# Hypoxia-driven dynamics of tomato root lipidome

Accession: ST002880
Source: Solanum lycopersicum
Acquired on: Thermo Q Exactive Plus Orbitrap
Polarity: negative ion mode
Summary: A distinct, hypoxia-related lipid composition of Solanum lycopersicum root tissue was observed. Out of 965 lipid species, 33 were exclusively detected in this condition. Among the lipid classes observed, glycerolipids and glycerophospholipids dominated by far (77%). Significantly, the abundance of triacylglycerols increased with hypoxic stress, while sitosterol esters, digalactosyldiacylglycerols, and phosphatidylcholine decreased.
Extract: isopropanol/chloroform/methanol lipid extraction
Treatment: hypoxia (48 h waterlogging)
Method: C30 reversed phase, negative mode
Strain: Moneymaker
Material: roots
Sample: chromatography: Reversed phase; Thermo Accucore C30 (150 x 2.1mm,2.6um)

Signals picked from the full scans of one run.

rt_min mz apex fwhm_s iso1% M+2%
14.32 437.206 5.4e4 14 - -
14.35 212.910 5.3e5 13 - -
14.35 133.922 4.2e5 36 11 -
14.35 258.901 3.8e5 8 - -
14.35 697.482 3.8e5 14 37 12
14.35 117.918 3.0e5 28 - -
14.35 580.495 2.1e5 13 35 -
14.35 200.858 2.1e5 8 - -
14.35 145.930 2.1e5 17 - -
14.35 130.928 1.7e5 32 - -
14.35 112.945 1.3e5 21 - -
14.35 160.917 1.2e5 18 - -
14.35 134.921 1.2e5 27 - -
14.35 723.509 1.2e5 18 - -
14.35 342.855 1.2e5 16 - -
14.35 341.857 1.1e5 14 - -
14.35 158.981 1.0e5 24 - -
14.35 158.969 9.6e4 10 - -
14.35 158.968 9.2e4 24 - -
14.35 226.978 9.1e4 13 - -
14.35 696.470 9.1e4 13 - -
14.35 796.598 9.0e4 14 - -
14.35 199.850 8.9e4 8 - -
14.35 861.550 8.5e4 16 65 -
14.35 102.931 8.3e4 21 - -
14.35 303.899 7.8e4 8 - -
14.35 597.189 7.6e4 9 45 -
14.35 115.959 6.4e4 13 - -
14.35 115.915 6.3e4 14 - -
14.35 144.959 5.9e4 10 - -
14.38 113.023 1.9e5 22 - -
14.38 807.530 1.7e5 11 42 15
14.38 643.179 1.5e5 8 39 -
14.38 259.901 8.9e4 8 - -
14.38 694.474 8.4e4 6 - -
14.38 159.039 7.3e4 19 - -
14.38 101.940 7.0e4 17 - -
14.38 336.856 6.9e4 6 - -
14.38 128.927 6.6e4 26 - -
14.38 115.960 6.5e4 32 - -
14.38 648.482 6.5e4 10 36 -
14.38 228.906 6.1e4 10 - -
14.40 159.041 6.2e4 24 - -
14.40 112.990 5.7e4 24 - -
14.47 598.505 6.9e4 13 - -
14.49 722.507 4.2e5 18 - -
14.49 455.375 8.2e4 14 40 -
14.52 676.493 6.9e4 15 43 -
14.53 864.439 1.1e5 16 - -
14.53 714.424 7.0e4 10 - -
14.55 134.893 2.1e5 24 - -
14.55 854.592 1.7e5 14 56 16
14.55 714.456 1.2e5 14 37 -
14.55 781.573 1.1e5 9 45 -
14.55 782.497 6.1e4 12 - -
14.58 814.434 2.4e5 12 58 21
14.58 863.438 1.9e5 15 - -
14.58 862.439 9.5e4 17 - -
14.58 136.890 8.6e4 23 - -
14.58 713.883 7.6e4 7 50 -
14.58 715.115 6.1e4 8 138 -
14.60 715.131 8.4e4 15 41 -
14.64 165.040 8.0e4 7 - -
14.65 747.519 4.2e5 13 42 13
14.65 239.060 6.2e4 7 - -
14.69 778.561 1.2e5 9 37 -
14.74 112.980 9.1e4 11 - -
14.74 965.506 7.7e4 12 57 26
14.75 773.535 2.6e5 14 51 17
14.75 702.508 1.0e5 16 50 15
14.77 116.920 5.0e5 4 - -
14.77 777.589 5.6e4 14 - -
14.83 117.935 3.9e5 4 - -
14.84 800.545 5.0e5 14 52 -
14.88 112.998 8.0e4 28 - -
14.90 566.479 2.2e5 11 44 7
14.90 854.592 8.3e4 11 55 -
14.93 849.550 4.2e5 10 51 16
14.93 987.627 1.8e5 10 64 28
14.93 812.544 6.3e4 20 61 -
14.93 811.559 5.7e4 10 - -
14.96 804.577 1.1e5 13 53 -
15.01 112.988 1.3e5 31 - -
15.04 708.546 2.0e5 10 - -
15.04 582.511 7.0e4 10 - -
15.07 837.574 1.6e5 13 62 -
15.07 112.998 8.0e4 19 - -
15.07 443.354 6.3e4 10 - -
15.09 112.980 1.6e5 19 - -
15.09 341.857 1.4e5 21 - -
15.09 614.537 9.5e4 11 - -
15.09 731.488 9.4e4 26 - -
15.12 766.540 5.3e5 10 46 13
15.12 117.918 4.0e5 22 - -
15.12 158.967 1.2e5 16 - -
15.12 336.856 1.2e5 19 - -
15.12 158.909 1.0e5 29 - -
15.12 115.915 8.5e4 11 - -
15.12 330.857 6.2e4 19 - -
15.12 799.559 5.8e4 11 - -
15.12 821.546 5.2e4 10 - -
15.15 226.978 1.5e5 18 - -
15.15 201.858 1.1e5 14 - -
15.15 711.498 8.6e4 21 39 -
15.15 698.486 6.1e4 28 47 -
15.15 274.896 5.8e4 13 - -
15.17 200.858 4.6e5 16 - -
15.17 142.928 4.6e5 40 - -
15.17 100.925 3.6e5 40 8 -
15.17 145.930 3.2e5 26 - -
15.17 130.928 2.8e5 29 - -
15.17 259.901 2.3e5 13 - -
15.17 199.850 1.7e5 14 - -
15.17 303.899 1.6e5 14 17 -
15.17 158.981 1.3e5 35 - -
15.17 437.206 1.2e5 16 27 -
15.17 115.960 1.1e5 19 - -
15.17 159.039 9.8e4 24 - -
15.17 160.935 9.6e4 13 - -
15.17 256.906 8.8e4 18 - -
15.17 334.855 8.4e4 13 - -
15.17 206.972 7.9e4 23 - -
15.17 629.127 7.5e4 10 55 -
15.17 551.199 7.3e4 11 - -
15.17 333.856 6.4e4 18 - -
15.17 198.864 6.4e4 14 - -
15.17 583.137 5.9e4 13 - -
15.17 144.979 5.2e4 26 - -
15.17 338.858 5.2e4 18 - -
15.20 134.893 2.9e5 37 - -
15.20 160.917 1.9e5 21 - -
15.20 115.915 8.5e4 36 - -
15.20 158.911 8.3e4 14 - -
15.20 407.169 8.3e4 13 - -
15.20 115.880 8.1e4 23 - -
15.20 594.511 7.9e4 11 41 -
15.20 115.923 7.9e4 24 - -
15.20 158.980 7.4e4 44 - -
15.20 115.925 5.7e4 13 - -
15.20 159.982 5.4e4 19 - -
15.23 643.179 2.7e5 23 53 -
15.23 112.980 1.5e5 27 - -
15.23 158.968 1.0e5 30 - -
15.23 136.890 1.0e5 35 - -
15.23 144.959 6.3e4 37 - -
15.25 726.499 5.4e4 13 46 -
15.28 812.580 5.9e4 16 51 -
15.28 612.521 5.5e4 13 - -
15.31 877.453 1.0e5 13 57 27
15.33 146.922 3.1e5 21 - -
15.33 828.450 7.5e4 13 44 -
15.36 773.535 1.6e5 14 51 21
15.38 778.561 2.1e5 14 42 11
15.38 876.455 7.0e4 13 - -
15.38 770.535 6.0e4 14 54 -
15.41 567.382 3.4e5 11 33 30
15.41 951.513 8.8e4 11 92 -
15.44 702.509 1.2e5 17 42 -
15.44 157.900 9.1e4 29 - -
15.44 113.024 9.1e4 6 - -
15.44 176.912 5.3e4 27 - -
15.46 582.511 1.6e5 11 37 -
15.46 954.660 1.5e5 11 74 29
15.46 766.540 1.4e5 10 52 -
15.46 303.899 1.3e5 11 - -
15.46 937.611 1.2e5 10 48 -
15.46 115.879 8.3e4 14 - -
15.46 201.859 8.1e4 10 - -
15.46 696.491 6.9e4 8 - -
15.46 330.857 6.5e4 8 - -
15.49 761.534 3.8e5 13 50 13
15.54 113.988 5.2e5 23 - -
15.54 799.558 3.2e5 11 47 16
15.54 875.566 6.1e4 11 47 -
15.57 173.925 1.3e5 439 - -
15.57 523.356 9.9e4 13 35 41
15.57 112.998 7.3e4 19 - -
15.60 842.592 4.7e5 13 52 18
15.60 145.050 3.7e5 80 - -
15.62 146.922 3.3e5 17 6 -
15.62 193.931 6.5e4 84 - -
15.65 551.199 1.4e5 56 29 -
15.65 248.960 7.0e4 12 - -
15.67 601.344 3.5e5 12 40 73
15.67 788.546 8.8e4 17 53 -
15.67 787.552 6.1e4 13 - -
15.69 112.946 1.3e5 28 - -
15.69 863.566 1.1e5 9 44 -
15.69 113.024 1.0e5 17 - -
15.72 112.980 1.5e5 41 - -
15.72 715.337 7.7e4 13 36 60
15.74 963.627 4.5e5 13 61 19
15.74 825.574 3.1e5 10 39 13
15.77 158.968 9.2e4 39 - -
15.82 800.545 8.8e4 13 - -
15.85 114.989 1.4e5 183 - -
15.88 112.945 1.8e5 18 - -
15.88 112.988 1.7e5 108 - -
15.88 115.879 1.0e5 14 - -
15.88 144.928 6.8e4 11 - -
15.90 103.039 1.8e5 550 - -
15.90 112.980 1.8e5 41 - -
15.90 433.369 1.2e5 73 - -
15.90 894.607 6.9e4 11 - -
15.90 158.892 6.6e4 23 - -
15.90 158.990 6.6e4 47 - -
15.90 200.884 5.5e4 32 - -
15.93 989.642 2.1e5 10 38 15
15.93 101.940 1.3e5 27 - -
15.93 583.137 9.0e4 35 - -
15.93 261.914 7.1e4 36 - -
15.93 159.982 5.4e4 31 - -
15.96 161.893 5.9e4 75 - -
15.98 114.933 5.4e5 24 - -
15.98 117.918 4.9e5 21 - -
15.98 749.534 4.2e5 13 43 17
15.98 690.508 2.0e5 13 41 -
15.98 118.935 1.7e5 29 - -
15.98 112.946 1.3e5 11 - -
15.98 160.990 1.1e5 22 - -
15.98 128.927 1.1e5 32 - -
15.98 115.961 1.0e5 14 - -
15.98 115.915 8.8e4 21 - -
15.98 158.911 8.5e4 11 - -
15.98 134.926 7.4e4 30 - -
15.98 116.887 6.0e4 11 - -
15.98 111.007 5.6e4 90 - -
15.98 158.983 5.4e4 31 - -
16.01 160.917 2.6e5 26 - -
16.01 131.914 2.5e5 32 - -
16.01 256.906 1.5e5 16 - -
16.01 673.481 1.3e5 26 46 -
16.01 101.923 1.3e5 29 - -
16.01 274.896 9.8e4 18 - -
16.04 213.910 1.6e5 27 19 -
16.04 115.915 1.3e5 21 - -
16.04 160.935 1.0e5 26 - -
16.04 335.856 1.0e5 14 - -
16.04 115.880 9.9e4 11 - -
16.04 206.972 9.5e4 163 - -
16.04 198.864 8.5e4 21 - -
16.04 115.941 8.0e4 29 - -
16.04 176.912 6.9e4 31 - -
16.04 242.906 5.6e4 16 - -
16.04 144.867 5.5e4 13 - -
16.06 101.932 5.6e5 31 6 -
16.06 142.928 5.6e5 24 - -
16.06 100.925 4.4e5 16 8 -
16.06 134.893 4.4e5 14 - -
16.06 259.901 3.6e5 14 - -
16.06 199.850 3.3e5 14 24 -
16.06 303.899 2.8e5 26 26 -
16.06 226.978 2.7e5 29 - -
16.06 201.858 1.9e5 16 - -
16.06 336.856 1.8e5 18 18 34
16.06 136.890 1.7e5 16 - -
16.06 158.968 1.3e5 30 - -
16.06 158.969 1.2e5 26 - -
16.06 334.855 1.1e5 16 - -
16.06 330.857 1.0e5 18 - -
16.06 210.916 9.9e4 24 - -
16.06 417.876 9.8e4 14 36 -
16.06 260.899 9.4e4 18 - -
16.06 157.900 8.9e4 27 - -
16.06 119.923 8.4e4 26 - -
16.06 629.127 8.3e4 27 52 -
16.06 332.855 6.4e4 21 - -
16.06 214.909 6.3e4 24 - -
16.06 135.894 6.1e4 14 - -
16.06 119.933 5.9e4 18 - -
16.09 130.928 3.3e5 24 - -
16.09 102.931 1.4e5 29 - -
16.09 115.960 1.3e5 19 - -
16.09 333.856 1.2e5 16 - -
16.09 159.039 1.0e5 21 - -
16.09 257.909 8.8e4 42 - -
16.09 116.968 7.4e4 19 - -
16.09 144.959 7.1e4 29 - -
16.09 144.978 6.8e4 19 - -
16.09 203.883 5.9e4 35 - -
16.09 107.925 5.4e4 18 - -
16.09 307.904 5.2e4 21 - -
16.12 644.181 1.3e5 33 - -
16.12 190.921 6.9e4 36 - -
16.12 332.827 6.9e4 29 - -
16.12 144.916 6.0e4 28 - -
16.14 792.577 5.2e5 13 45 14
16.14 113.023 2.6e5 23 - -
16.14 598.191 8.1e4 44 - -
16.17 754.540 2.6e5 13 50 24
16.17 228.994 9.2e4 320 - -
16.17 180.973 9.0e4 50 - -
16.17 775.550 7.0e4 14 51 -
16.22 951.626 1.3e5 11 46 -
16.25 239.060 1.0e5 8 - -
16.28 165.040 6.2e4 17 - -
16.29 814.559 1.8e5 12 47 20
16.31 146.922 3.1e5 47 - -
16.31 856.608 2.9e5 15 49 19
16.31 596.526 8.0e4 10 37 -
16.35 698.504 3.6e5 13 61 -
16.35 813.576 1.3e5 7 - -
16.35 581.527 1.1e5 8 - -
16.35 248.960 6.0e4 32 - -
16.37 989.642 3.7e5 11 66 18
16.37 870.624 5.9e4 16 59 -
16.42 580.495 8.9e4 12 43 -
16.42 863.566 8.4e4 14 52 -
16.42 112.998 7.6e4 8 - -
16.50 977.642 1.6e5 11 74 17
16.50 193.931 5.4e4 50 - -
16.52 112.998 6.2e4 16 - -
16.55 705.513 7.6e4 10 - -
16.55 839.590 6.0e4 11 - -
16.58 342.855 3.4e5 21 - -
16.58 148.938 1.1e5 112 - -
16.60 341.857 2.6e5 24 - -
16.60 198.864 1.2e5 18 - -
16.60 340.860 1.1e5 19 - -
16.60 332.827 1.0e5 22 - -
16.60 115.961 8.7e4 13 - -
16.60 307.904 7.6e4 22 - -
16.60 779.604 6.9e4 21 - -
16.63 259.901 5.0e5 18 - -
16.63 130.928 2.9e5 6 - -
16.63 201.858 2.5e5 18 - -
16.63 256.906 2.3e5 18 - -
16.63 260.899 1.3e5 18 - -
16.63 343.852 1.1e5 26 - -
16.63 135.894 8.9e4 18 - -
16.63 116.923 8.3e4 58 - -
16.63 144.865 6.2e4 37 - -
16.63 113.024 5.8e4 18 - -
16.66 844.608 3.6e5 14 51 14
16.66 112.945 1.7e5 28 - -
16.66 115.878 1.2e5 19 - -
16.66 242.906 9.5e4 14 - -
16.68 112.980 1.7e5 16 - -
16.68 115.915 1.2e5 35 - -
16.68 700.501 8.3e4 23 - -
16.68 687.497 6.1e4 43 - -
16.71 749.534 4.1e5 11 44 14
16.71 158.968 1.4e5 55 - -
16.71 814.605 1.1e5 13 38 -
16.71 116.923 6.4e4 34 - -
16.74 117.918 5.2e5 21 - -
16.74 113.023 2.2e5 19 - -
16.76 159.041 9.8e4 18 - -
16.76 704.524 8.5e4 10 - -
16.76 116.969 6.3e4 19 - -
16.76 144.980 5.5e4 26 - -
16.79 384.263 7.2e4 58 - -
16.82 112.946 1.6e5 8 - -
16.82 119.034 5.3e4 64 - -
16.85 956.676 3.7e5 11 66 21
16.85 643.179 3.5e5 21 55 17
16.85 112.981 1.6e5 14 - -
16.85 738.507 1.1e5 11 45 -
16.87 598.191 8.8e4 45 - -
16.90 768.556 4.9e5 11 46 12
16.90 891.470 7.6e4 10 54 -
16.93 930.660 1.4e5 11 57 -
16.95 597.189 2.3e5 43 - -
16.95 521.341 1.4e5 16 - -
16.95 115.879 1.1e5 19 - -
16.95 158.910 1.0e5 15 - -
16.95 116.034 8.7e4 416 - -
16.95 112.998 7.4e4 16 - -
17.01 112.981 1.8e5 14 - -
17.01 629.127 8.2e4 82 58 -
17.01 806.592 8.1e4 11 42 -
17.01 144.916 7.9e4 19 - -
17.03 117.918 5.2e5 8 - -
17.03 116.932 6.8e4 27 - -
17.03 965.642 6.7e4 10 - -
17.06 144.928 7.7e4 45 - -
17.09 844.608 4.3e5 13 52 15
17.09 112.997 6.7e4 10 - -
17.11 117.918 5.1e5 10 - -
17.14 826.562 1.6e5 10 42 -
17.14 670.563 5.8e4 11 - -
17.17 598.542 5.3e5 11 42 11
17.17 712.520 2.9e5 11 48 20
17.17 666.530 2.7e5 11 50 -
17.17 113.024 1.4e5 10 - -
17.17 801.574 6.0e4 13 - -
17.19 112.988 1.6e5 39 - -
17.19 551.199 1.1e5 87 - -
17.19 116.931 7.1e4 82 - -
17.19 840.576 6.3e4 13 74 -
17.22 856.608 3.7e5 13 61 20
17.22 112.980 1.7e5 27 - -
17.22 115.923 1.1e5 40 - -
17.22 756.556 1.1e5 13 52 -
17.22 144.927 6.5e4 32 - -
17.25 112.946 1.7e5 8 - -
17.25 583.137 1.1e5 72 - -
17.27 112.988 1.7e5 27 - -
17.27 794.571 6.7e4 10 77 -
17.30 117.918 5.0e5 6 - -
